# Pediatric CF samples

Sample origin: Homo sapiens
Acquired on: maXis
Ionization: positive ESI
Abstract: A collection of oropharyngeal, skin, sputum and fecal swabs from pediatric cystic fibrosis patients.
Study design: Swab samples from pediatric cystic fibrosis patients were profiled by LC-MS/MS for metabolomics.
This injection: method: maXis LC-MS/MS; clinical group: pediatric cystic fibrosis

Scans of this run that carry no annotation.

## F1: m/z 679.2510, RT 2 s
365.1346  999
337.1046  432
366.1378  251
338.1058  111
367.1402  53

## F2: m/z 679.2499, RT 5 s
365.1354  999
337.1043  561
366.1393  160
338.1078  102
367.1413  53

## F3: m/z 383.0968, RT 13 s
149.0591  999
105.0338  429
199.0434  263
150.0646  137
355.1047  135
225.0609  80
200.0461  69
207.0484  57
106.0382  50
333.2526  50

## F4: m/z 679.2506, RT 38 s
365.1347  999
337.1029  450
366.1363  222
338.1093  107

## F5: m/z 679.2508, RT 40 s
365.1348  999
337.1036  405
366.1375  214
338.1079  61

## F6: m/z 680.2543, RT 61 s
365.1346  999
337.1038  419
366.1360  203
338.1066  110

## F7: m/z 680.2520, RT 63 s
365.1341  999
337.1030  570
366.1377  224
338.1074  70
367.1407  44

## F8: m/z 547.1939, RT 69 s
337.1028  999
338.1059  260
233.0773  243
279.0627  43
371.0823  41

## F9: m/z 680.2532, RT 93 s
365.1337  999
337.1049  488
366.1378  275
338.1049  75
367.1461  46

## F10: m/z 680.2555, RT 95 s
365.1339  999
337.1031  452
366.1374  197
338.1077  89

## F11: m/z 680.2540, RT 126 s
365.1336  999
337.1043  420
366.1378  247
338.1053  110

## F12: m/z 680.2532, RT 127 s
365.1346  999
337.1056  451
366.1350  284
338.1036  64
367.1368  43

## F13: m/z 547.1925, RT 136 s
337.1040  999
338.1088  255
233.0749  100
149.0572  74
337.1532  69
339.1099  47

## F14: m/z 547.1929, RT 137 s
337.1041  999
338.1066  219
233.0747  171
339.1036  97
234.0810  42

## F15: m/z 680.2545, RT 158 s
365.1339  999
337.1036  410
366.1383  220
338.1058  88

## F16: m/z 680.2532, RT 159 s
365.1347  999
337.1031  445
366.1385  192
338.1132  72
367.1456  43

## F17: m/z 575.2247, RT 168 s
365.1375  999
337.1041  524
261.1109  374
233.0719  191
366.1312  162
313.0153  71
225.0460  60
365.0919  60
345.9193  58
414.1396  58
340.2327  56
391.1323  55
98.9985  52
424.0894  51
321.0987  50
364.0230  49
271.0649  48
425.1895  47
442.8809  47
365.1817  46
372.0736  46
328.0197  44
447.0368  44
338.1120  43
458.0999  43
339.1142  42
563.1433  42
260.0172  41

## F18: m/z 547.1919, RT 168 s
337.1042  999
338.1089  183
233.0796  129
365.1301  59

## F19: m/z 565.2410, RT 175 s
365.1329  999
337.1038  344
251.1223  317
366.1379  164
338.1099  126
337.0495  97
385.3892  64
239.0276  64
286.1408  63
98.9767  63
304.9286  58
229.0769  58
322.1723  58
386.9850  58
223.0909  57
381.0193  57
369.0727  56
399.0757  55
366.9755  54
253.1044  54
403.1087  53
252.1284  51
177.0050  50
269.1704  50
505.2893  49
235.0563  48
434.8215  47
357.0119  45

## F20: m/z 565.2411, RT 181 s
251.1241  999
337.1017  308
365.1341  269
252.1307  163
427.0910  73
98.9788  52
338.1005  51
307.0782  46
285.0711  42

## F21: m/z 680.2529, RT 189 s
365.1350  999
337.1033  449
366.1375  212
338.1078  104

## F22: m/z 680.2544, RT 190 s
365.1349  999
337.1029  492
366.1378  211
338.1071  93

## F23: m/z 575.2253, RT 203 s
337.1062  999
365.1339  959
338.1020  160
261.1100  149
366.1362  145
262.1125  104
265.1355  73
203.0710  71
385.1008  68
475.7328  68
313.2441  65
206.0295  64
220.0570  63
367.1440  61
267.1558  61
207.0956  58
504.0999  58
328.1263  57
464.8391  56
49.0191  54
294.1552  53
237.0084  49
339.0978  48
267.0473  48
331.1107  48
364.7590  48
205.9667  47
339.0642  47

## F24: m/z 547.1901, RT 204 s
337.1030  999
338.1064  151
233.0787  120
365.1357  99
265.1403  80
361.0894  53
366.1406  52
337.1465  48
309.1680  47
307.1443  46

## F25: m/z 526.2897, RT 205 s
526.2881  999
337.1045  791
267.1581  287
338.1039  257
248.0792  105
165.0187  99
283.0514  97
154.0571  94
279.1256  93
170.0318  93
270.1033  93
343.0368  92
213.0400  88
265.1426  79
403.1288  79
253.1422  78
284.8719  78
281.0800  77
188.0317  73
167.0528  71
307.0194  70
137.0622  68
233.1948  67
231.0798  66
442.0825  66
163.0676  65
281.1391  64
303.1027  64

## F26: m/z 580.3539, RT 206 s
337.1032  999
265.1396  484
207.0979  302
267.1554  252
338.1084  209
268.1583  148
365.1380  92
265.0979  86
133.0835  72
169.0469  72
264.2043  67
248.0796  60
239.1221  57
313.0956  57
437.0649  55
474.2755  51
414.1713  49
208.1014  49
245.1398  49
268.0899  48
523.3322  48
207.0544  47
325.1366  47
275.0218  46
267.1183  46
271.9451  46
309.1251  46
323.0403  46

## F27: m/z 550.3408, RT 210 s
337.1036  999
338.1061  301
307.1471  158
233.0800  106
181.0470  97
231.0512  95
309.1431  87
193.0776  76
249.0766  69
235.0825  65
293.1630  63
113.0621  59
281.1291  59
339.1120  57
109.0626  55
407.0716  53
293.1404  52
249.1125  48
276.9447  48
175.1171  47
265.1448  46
331.1508  45
391.1064  45
109.0312  44
179.1074  44
127.0401  43
124.0412  43
187.0704  42

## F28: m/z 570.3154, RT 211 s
570.3151  999
249.1120  415
337.1015  151
281.1359  54
181.0791  45
365.1385  40
366.1326  36
234.1200  32
361.2552  32
295.1425  30
162.1042  29
233.0800  27
234.9039  27
215.0606  27
271.1054  26
129.0695  25
266.0770  25
273.1614  25
310.1233  25
133.0884  25
267.1570  24
409.0513  23
181.0447  22
362.9861  22
313.1970  21
568.3075  21
233.1182  21
321.2419  21

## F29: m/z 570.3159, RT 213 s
249.1123  999
570.3112  423
250.1153  419
219.1021  237
337.1101  229
253.1313  219
251.1210  191
421.1572  116
172.1142  107
338.1101  106
479.1233  101
279.1094  100
267.1557  99
210.1113  98
295.1264  95
333.2605  95
287.0931  93
471.2446  92
255.1248  91
83.0516  90
123.0390  89
342.1479  89
243.1386  85
309.0834  85
261.0606  81
301.1000  81
149.0524  78
365.1217  78

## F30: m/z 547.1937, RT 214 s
337.1028  999
338.1053  208
233.0772  157
365.1261  82
307.1481  50
181.0401  49
545.1856  47
266.0827  45
167.0622  43
325.0890  43
245.0694  42
339.1009  42
125.0972  41

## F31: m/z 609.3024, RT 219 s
267.1557  999
365.1334  165
268.1610  135

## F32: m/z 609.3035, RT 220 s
267.1548  999
365.1346  303
268.1619  114
337.1035  66

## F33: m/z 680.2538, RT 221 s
365.1344  999
337.1035  404
366.1376  214
338.1061  71

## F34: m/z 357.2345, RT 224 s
163.0745  999
105.0337  405
215.0198  156
355.2781  116
133.0865  114
355.0985  93
213.0414  83
272.9750  76
223.0926  74
337.1645  62
205.0812  61
206.0831  56
304.1882  54
167.0703  53
147.1060  51
135.0424  50
89.0601  50
105.0713  50
287.1252  50
173.0736  49
176.1013  48
181.0496  48
240.1144  48
177.1138  48
240.0788  47
262.1173  47
84.0831  46
339.1096  46

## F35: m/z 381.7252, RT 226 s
133.0827  999
283.1732  802
177.1118  606
158.9030  598
355.1024  569
266.1022  541
303.0949  520
221.1445  495
105.0346  491
225.0761  483
190.0069  479
89.0583  471
138.1324  467
241.1213  438
277.0931  426
284.1285  426
255.1131  417
149.0954  401
153.0906  401
155.1083  401
153.0043  393
301.1276  385
279.0704  381
247.0842  377
314.1017  377
359.0704  377
219.0190  373
359.1841  373

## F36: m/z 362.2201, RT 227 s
163.0750  999
105.0328  628
164.0794  198
181.0461  66
106.0348  53
197.0138  50
177.1153  48
245.0676  47
153.0951  42

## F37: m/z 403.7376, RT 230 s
167.0688  999
133.0851  899
330.1063  751
315.0829  697
177.1140  680
381.1966  472
307.0913  423
163.0711  363
229.0849  363
277.0539  317
220.0902  305
283.1744  305
217.0887  280
205.0881  275
89.0542  273
264.0735  267
152.0229  257
265.1607  257
383.1429  257
285.1250  242
255.1004  240
181.0496  233
235.0485  231
239.0663  227
316.0854  219
381.6914  219
223.1135  217
351.1243  213

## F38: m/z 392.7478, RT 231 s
215.0224  999
209.0393  939
391.2098  919
256.0959  880
205.0731  853
289.1081  814
105.0325  794
134.0108  794
315.1347  787
149.0197  768
304.1992  747
99.0823  734
105.0700  734
231.9866  734
267.0791  715
133.0820  701
164.0754  701
298.0909  681
245.0694  675
252.0720  662
261.1115  649
268.0963  641
102.0642  635
167.0734  628
233.0785  622
301.1230  622
321.1018  622
178.9931  602

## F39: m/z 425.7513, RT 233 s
180.9870  999
133.0829  882
177.1116  828
144.0800  745
166.0978  718
221.1380  648
192.0785  624
89.0619  578
402.0627  515
361.9944  503
265.1639  492
388.0861  488
199.0911  480
307.1362  457
293.1868  453
363.0844  449
311.0373  445
299.1368  437
207.0541  433
423.2218  433
149.0986  429
280.1064  410
181.0480  406
328.2180  402
276.0700  394
355.1531  390
247.0987  386
319.0395  386

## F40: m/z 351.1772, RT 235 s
351.1777  999
333.1663  204
247.1045  190
335.2133  161
227.0514  139
221.0738  116
349.1584  99
263.0787  96
160.1103  95
84.9608  91
243.1144  90
249.1071  88
185.0684  87
181.0144  83
105.0315  80
211.0879  80
268.0350  80
248.1538  77
283.0910  77
183.0157  76
167.0881  74
136.9216  74
349.1955  70
191.0755  67
225.1419  67
235.1297  67
178.0699  66
203.1128  66

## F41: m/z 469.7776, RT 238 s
133.0858  999
177.1123  870
467.2523  331
261.1088  326
221.1412  303
268.0977  211
468.2633  196
259.1081  158
309.1887  156
383.1896  156
89.0552  152
107.0684  150
306.1461  144
266.0767  143
263.1440  142
113.0583  141
144.0770  140
259.0830  137
435.1360  134
215.0375  130
181.0521  129
224.0532  124
175.1013  118
210.1155  118
148.0834  116
269.1010  116
288.1147  113
351.1289  113

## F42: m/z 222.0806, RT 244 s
199.0447  999
105.0332  504
200.0465  247
181.0334  208
201.0424  138
163.0227  120
183.0325  96
207.0492  86
149.0618  84
182.0360  65
147.0502  45
85.0169  45

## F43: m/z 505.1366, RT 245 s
285.0640  999
215.0217  783
295.0479  646
313.0594  641
267.0532  593
197.0110  292
249.0419  255
295.1481  232
179.0027  172
233.0768  158
160.9898  129
314.0619  90
286.0693  81
233.0332  77
216.0254  68
296.0501  67
268.0573  60
293.1347  53
303.0767  53
298.0286  52
438.9904  48
161.9928  46
181.0809  40

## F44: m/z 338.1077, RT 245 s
215.0221  999
105.0338  494
197.0112  333
160.9921  325
216.0259  301
179.0004  232
181.0368  206
219.0127  182
225.0575  157
285.0648  157
267.0506  141
163.0265  130
286.0653  106
149.0592  105
233.0341  102
268.0591  76
106.0385  69
150.0638  65
200.0445  56
207.0521  55
249.0389  55
184.0000  54
180.0004  47
145.0180  46
249.0565  44
199.0033  43
289.0562  43
279.0742  41

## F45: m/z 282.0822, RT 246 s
215.0224  999
105.0341  809
149.0582  470
201.0396  453
197.0124  343
160.9886  304
181.0384  300
178.9993  255
267.0532  252
247.1346  201
199.0433  183
202.0430  180
208.0544  156
135.0431  129
183.0280  128
127.1041  124
182.0343  117
99.0496  114
200.0446  111
227.0613  104
251.1167  104
145.0188  104
233.0405  104
107.0467  102
207.1035  101
216.0288  100
204.0323  98
271.0402  96

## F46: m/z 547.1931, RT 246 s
337.1032  999
338.1069  162
233.0775  114

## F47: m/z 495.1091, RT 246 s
151.0390  999
285.0635  519
215.0222  372
185.0793  191
303.0304  162
286.0573  145
107.0483  139
153.0583  123
283.1499  116
295.0829  112
249.0440  110
297.1468  108
267.0582  105
199.0501  102
125.0581  100
279.1328  96
233.0820  94
149.0588  90
181.0475  85
328.1731  79
169.0526  76
285.0203  65
109.0318  65
154.0623  65
459.1421  61
191.1453  58
321.1677  58
157.0807  57

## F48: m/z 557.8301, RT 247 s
133.0837  999
89.0580  419
177.1112  417
365.0187  362
144.0756  271
347.0190  226
283.1707  225
221.1387  215
349.2028  211
351.1750  170
188.1037  159
166.0879  151
233.0832  124
184.0773  113
337.0980  113
265.1629  111
351.2161  105
210.1163  87
556.2910  86
268.0640  80
548.3454  78
350.2073  76
178.1158  75
399.7450  75
547.8420  73
88.0474  73
271.0905  69
102.0663  69

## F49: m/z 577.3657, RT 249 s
365.1345  999
366.1400  305
133.0852  146
177.1137  111
337.1028  109
367.1405  59
233.0764  54
89.0587  45

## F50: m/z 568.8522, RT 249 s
133.0862  999
177.1126  481
221.1351  476
175.0921  246
155.0981  201
361.1794  195
283.1767  193
567.2908  187
265.1632  170
267.0535  163
166.0917  155
89.0586  145
309.1196  144
337.1078  136
309.0633  134
181.0496  120
409.1523  116
284.1820  112
163.0749  111
109.0681  109
254.1263  107
338.1100  107
95.0510  106
219.1202  106
361.1253  106
204.0719  103
124.0825  102
341.1057  99

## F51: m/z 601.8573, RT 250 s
133.0852  999
177.1126  934
221.1351  440
283.1733  373
89.0599  360
365.1366  355
337.1025  291
155.0998  234
117.0882  189
223.1523  173
265.1622  173
367.1536  162
233.0836  158
391.0347  154
239.1459  150
178.1120  147
593.8427  142
409.0733  136
357.0816  135
347.1639  134
131.1161  129
504.9513  120
166.0956  118
309.6829  118
480.5124  117
222.1769  115
555.1821  113
134.0862  112
